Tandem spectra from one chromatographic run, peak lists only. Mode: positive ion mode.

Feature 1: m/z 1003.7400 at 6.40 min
intense, 33-100%	286.108, 331.080, 375.308, 377.319, 395.328, 568.178, 576.146, 594.155
moderate, 8-33%	154.085, 249.077, 344.150, 362.153, 594.180, 612.168

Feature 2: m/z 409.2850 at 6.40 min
intense, 33-100%	282.201, 283.169, 284.169, 391.291, 392.302, 393.306
moderate, 8-33%	133.104, 143.085, 173.095, 211.165, 265.096, 267.169, 297.190, 393.276

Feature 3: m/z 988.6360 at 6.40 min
intense, 33-100%	180.066, 375.303, 594.158
moderate, 8-33%	154.087, 247.146, 287.093, 288.125, 307.095, 377.318, 394.319, 423.067, 453.071, 576.143, 710.391

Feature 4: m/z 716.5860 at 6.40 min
intense, 33-100%	575.501, 576.506
moderate, 8-33%	577.514
faint, 0-8%	578.514

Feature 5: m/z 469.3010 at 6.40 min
intense, 33-100%	453.301, 469.302
moderate, 8-33%	297.145, 303.158, 370.222, 411.325, 421.260, 431.286, 439.310, 441.310, 451.291, 453.260, 454.287, 454.324

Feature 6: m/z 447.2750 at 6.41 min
intense, 33-100%	261.183, 267.209, 283.163, 348.240, 407.293, 429.294, 429.320
moderate, 8-33%	165.086, 237.166, 305.259, 333.244, 393.228, 405.255, 409.302

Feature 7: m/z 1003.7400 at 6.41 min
intense, 33-100%	286.106, 331.081, 344.147, 375.303, 377.321, 568.178, 575.304, 594.159
moderate, 8-33%	243.102, 251.178, 395.320, 395.336, 576.145, 612.169

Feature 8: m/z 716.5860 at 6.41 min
intense, 33-100%	575.501, 576.506
moderate, 8-33%	577.513
faint, 0-8%	578.516

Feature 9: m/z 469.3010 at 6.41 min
intense, 33-100%	183.117, 308.173, 370.217, 392.206, 421.276, 427.302, 427.328, 431.289, 439.315, 450.294, 451.307, 453.264, 453.294, 455.310

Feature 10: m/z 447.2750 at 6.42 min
intense, 33-100%	95.086, 185.126, 245.086, 255.149, 318.201, 327.351, 333.112, 335.116, 347.261, 407.284, 409.304, 419.278, 430.304, 447.280

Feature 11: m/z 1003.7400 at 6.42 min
intense, 33-100%	575.301
moderate, 8-33%	286.105, 331.081, 371.167, 377.322, 568.180, 574.289, 576.148, 576.306, 594.157, 799.443, 803.436, 943.563, 1001.558

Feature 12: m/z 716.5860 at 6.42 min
intense, 33-100%	575.503, 576.505
moderate, 8-33%	577.519
faint, 0-8%	578.513

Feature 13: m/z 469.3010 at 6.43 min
intense, 33-100%	311.164, 431.292, 451.274, 454.300
moderate, 8-33%	95.086, 203.143, 293.185, 305.186, 408.302, 427.329, 431.263, 437.283, 440.340, 453.276

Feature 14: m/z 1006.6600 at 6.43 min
intense, 33-100%	286.106, 331.082, 344.147, 377.319, 395.329, 568.180, 594.162, 1004.583
moderate, 8-33%	231.064, 251.178, 375.302, 481.075, 576.307, 612.177

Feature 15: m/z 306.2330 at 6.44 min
intense, 33-100%	107.088, 151.105, 165.124, 173.136
moderate, 8-33%	171.084, 183.119, 219.185, 228.149, 249.166, 273.181, 274.178, 289.189, 289.203, 290.354

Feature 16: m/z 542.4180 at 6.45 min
intense, 33-100%	260.149, 278.157
moderate, 8-33%	175.145, 345.177, 353.206, 357.213, 445.273, 473.335, 482.352, 483.304, 499.322, 501.328, 509.290, 525.361

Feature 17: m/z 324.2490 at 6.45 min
intense, 33-100%	202.044, 227.166, 241.194, 265.159, 271.241, 279.105, 284.298, 295.215, 305.215, 308.269, 324.248
moderate, 8-33%	159.120, 215.084, 215.892

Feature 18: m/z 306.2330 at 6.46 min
intense, 33-100%	160.083, 175.160, 195.116, 227.144, 265.205, 289.193
moderate, 8-33%	91.056, 109.067, 135.115, 173.133, 183.114, 209.143, 211.150, 213.130

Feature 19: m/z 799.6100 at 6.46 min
intense, 33-100%	133.101, 184.073
moderate, 8-33%	109.103, 123.115, 127.110, 151.114, 185.082, 211.124, 571.176, 688.388, 704.524, 760.499, 782.504, 784.453

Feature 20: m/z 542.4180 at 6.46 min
intense, 33-100%	260.149, 278.154, 290.162, 383.151, 467.309, 525.410
moderate, 8-33%	231.204, 239.132, 419.962, 457.300, 500.341, 507.344, 510.280, 523.304

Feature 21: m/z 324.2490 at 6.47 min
intense, 33-100%	147.118, 171.109, 173.097, 203.102, 215.092, 221.103, 257.116, 263.178, 281.120, 284.291, 299.200, 307.272, 311.207, 324.246

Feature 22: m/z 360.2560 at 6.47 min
intense, 33-100%	360.259
moderate, 8-33%	169.108, 211.148, 236.166, 238.175, 249.167, 251.157, 279.107, 279.143, 287.177, 288.188, 302.196, 347.290, 358.257

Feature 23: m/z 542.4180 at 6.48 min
intense, 33-100%	260.130, 271.184, 278.159, 377.286, 411.222, 416.274, 481.363, 483.325, 524.349, 527.341
moderate, 8-33%	234.149, 247.199, 484.272, 495.322

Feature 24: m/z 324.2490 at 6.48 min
intense, 33-100%	121.102, 161.092, 171.126, 177.094, 213.064, 215.025, 267.056, 267.210, 276.096, 284.300, 285.187, 307.258, 309.181, 324.248

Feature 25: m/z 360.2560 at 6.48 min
intense, 33-100%	91.061, 121.104, 137.058, 143.087, 173.131, 183.118, 245.191, 248.165, 275.179, 279.115, 288.179, 305.156, 344.236, 347.285

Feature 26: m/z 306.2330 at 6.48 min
intense, 33-100%	93.068, 133.102, 165.128, 264.196, 265.207, 267.175, 289.218, 306.235
moderate, 8-33%	107.087, 227.180, 248.157, 252.153, 271.211, 289.198

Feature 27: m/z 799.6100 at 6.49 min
intense, 33-100%	184.074, 743.474
moderate, 8-33%	86.095, 127.112, 133.103, 244.099, 338.289, 356.325, 361.241, 461.139, 656.369, 688.337, 781.396, 783.362

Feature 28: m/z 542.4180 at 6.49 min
intense, 33-100%	278.165, 411.227, 418.298, 483.312, 486.364
moderate, 8-33%	199.047, 215.078, 237.160, 263.226, 416.399, 481.367, 482.319, 525.358, 531.773

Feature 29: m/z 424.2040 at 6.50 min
intense, 33-100%	195.055, 237.101, 251.119, 265.096, 279.113, 350.187, 364.205, 365.196, 365.286
moderate, 8-33%	267.176, 366.285, 377.282, 391.305, 407.291

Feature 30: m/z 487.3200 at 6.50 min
intense, 33-100%	487.324
moderate, 8-33%	291.171
faint, 0-8%	121.102, 176.130, 292.170, 293.182, 331.195, 430.296, 446.209, 448.249, 455.288, 456.294, 471.327, 471.345

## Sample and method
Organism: Lecanicillium psalliotae
Mass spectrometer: Xevo TQ MS
Study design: Pure cultures of the hyperparasitic fungus Lecanicillium psalliotae were grown on different solid substrates (oats, brown rice, white rice, coffee) to compare their metabolite profiles. Runs include blanks and a pooled QC.
Medium: brown rice
Strain: H35
Study: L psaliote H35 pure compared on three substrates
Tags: Hyperparasite fungi
